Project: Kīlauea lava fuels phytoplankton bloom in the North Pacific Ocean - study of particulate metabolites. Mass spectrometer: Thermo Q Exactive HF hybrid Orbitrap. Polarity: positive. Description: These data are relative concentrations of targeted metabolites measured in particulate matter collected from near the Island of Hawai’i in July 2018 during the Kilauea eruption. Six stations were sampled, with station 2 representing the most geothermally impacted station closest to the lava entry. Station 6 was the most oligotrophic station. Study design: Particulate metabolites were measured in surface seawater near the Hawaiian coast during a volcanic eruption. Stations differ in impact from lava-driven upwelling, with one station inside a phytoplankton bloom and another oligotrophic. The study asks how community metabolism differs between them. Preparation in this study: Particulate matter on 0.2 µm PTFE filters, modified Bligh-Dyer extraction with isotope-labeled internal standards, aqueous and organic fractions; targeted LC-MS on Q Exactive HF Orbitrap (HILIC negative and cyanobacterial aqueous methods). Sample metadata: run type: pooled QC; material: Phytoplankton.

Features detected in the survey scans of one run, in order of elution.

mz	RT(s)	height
94.546	922	7.4e4
105.045	923	1.1e5
91.030	924	1.3e5
216.096	925	5.7e4
94.546	927	7.1e4
105.045	929	1.1e5
216.096	930	6.1e4
95.050	932	3.3e4
164.921	933	7.0e4
144.995	933	4.7e4
196.865	933	4.0e4
314.779	933	3.2e4
105.045	935	1.1e5
94.546	937	7.1e4
343.006	937	5.5e4
198.862	937	3.8e4
138.907	937	3.1e4
144.970	938	5.0e4
724.975	938	3.9e4
94.546	944	6.4e4
568.567	945	3.8e4
105.045	948	1.1e5
94.546	948	7.6e4
144.968	949	3.3e4
717.061	951	7.7e4
720.981	951	3.8e4
105.045	952	1.0e5
345.003	953	4.4e4
716.026	954	7.9e4
105.045	954	1.1e5
116.144	955	4.8e4
105.045	957	1.1e5
216.096	957	5.2e4
722.017	957	4.6e4
198.965	957	3.2e4
144.996	958	4.1e4
94.546	960	5.7e4
144.968	960	4.6e4
105.045	961	9.8e4
709.073	961	7.6e4
194.010	963	3.7e4
719.058	963	3.5e4
144.968	964	3.2e4
105.045	964	1.0e5
718.023	965	9.4e4
105.045	966	1.1e5
144.995	969	4.4e4
338.050	970	6.3e4
720.020	970	7.2e4
714.029	971	4.2e4
144.993	974	5.1e4
713.067	975	1.7e5
336.053	975	3.4e4
297.936	977	7.6e4
715.064	978	1.3e5
152.057	978	5.1e4
314.868	985	4.7e4
94.546	985	4.5e4
296.790	987	3.8e4
144.971	989	4.4e4
144.996	996	3.2e4
187.126	997	7.6e4
144.993	998	4.6e4
94.546	999	5.1e4
105.045	1000	9.6e4
224.989	1001	4.7e4
340.047	1001	4.7e4
216.096	1001	4.5e4
298.787	1002	3.5e4
144.968	1003	4.0e4
248.170	1005	4.4e4
354.932	1006	5.9e4
144.995	1008	4.6e4
711.070	1013	1.4e5
144.970	1015	4.7e4
179.064	1023	4.4e4
140.143	1023	4.5e4
144.971	1025	5.3e4
104.107	1029	1.2e5
110.522	1040	4.6e4
144.969	1040	4.1e4
110.522	1048	3.5e4
158.154	1049	9.6e4
103.956	1049	2.8e5
144.993	1052	4.6e4
173.078	1053	3.8e4
250.988	1054	6.1e4
169.089	1054	3.6e4
110.522	1056	3.3e4
110.522	1062	3.1e4
812.993	1062	3.5e4
144.994	1063	5.4e4
203.934	1066	3.5e4
426.291	1066	3.5e4
110.522	1067	3.3e4
225.196	1067	6.4e4
144.994	1067	6.1e4
162.907	1068	4.1e4
460.270	1068	3.2e4
221.900	1068	2.1e5
170.096	1068	1.9e5
144.968	1068	4.5e4
810.996	1070	3.1e4
182.870	1071	3.3e4
110.522	1072	4.1e4
103.956	1073	3.6e5
110.072	1073	7.5e4
113.071	1073	6.9e4
190.902	1073	5.2e4
107.967	1073	3.7e4
126.103	1073	3.7e4
309.131	1073	4.6e4
96.922	1073	3.9e4
110.522	1074	3.2e4
262.926	1074	5.2e4
201.150	1075	5.6e4
144.994	1075	6.0e4
218.157	1075	4.8e4
144.968	1075	4.6e4
203.949	1076	3.2e4
200.147	1076	5.4e5
425.287	1076	1.3e5
223.897	1076	7.0e4
420.332	1076	3.7e4
158.998	1076	3.1e4
136.022	1076	1.4e5
231.928	1076	6.3e4
365.136	1076	4.9e4
147.977	1077	8.4e4
217.105	1077	6.5e4
147.984	1077	4.6e5
144.996	1077	4.5e4
137.955	1078	1.5e5
132.531	1078	1.5e5
118.050	1078	1.2e5
239.104	1078	1.2e5
167.101	1079	1.6e5
152.106	1079	1.1e5
111.100	1079	2.0e5
170.056	1079	1.4e5
124.099	1079	1.2e5
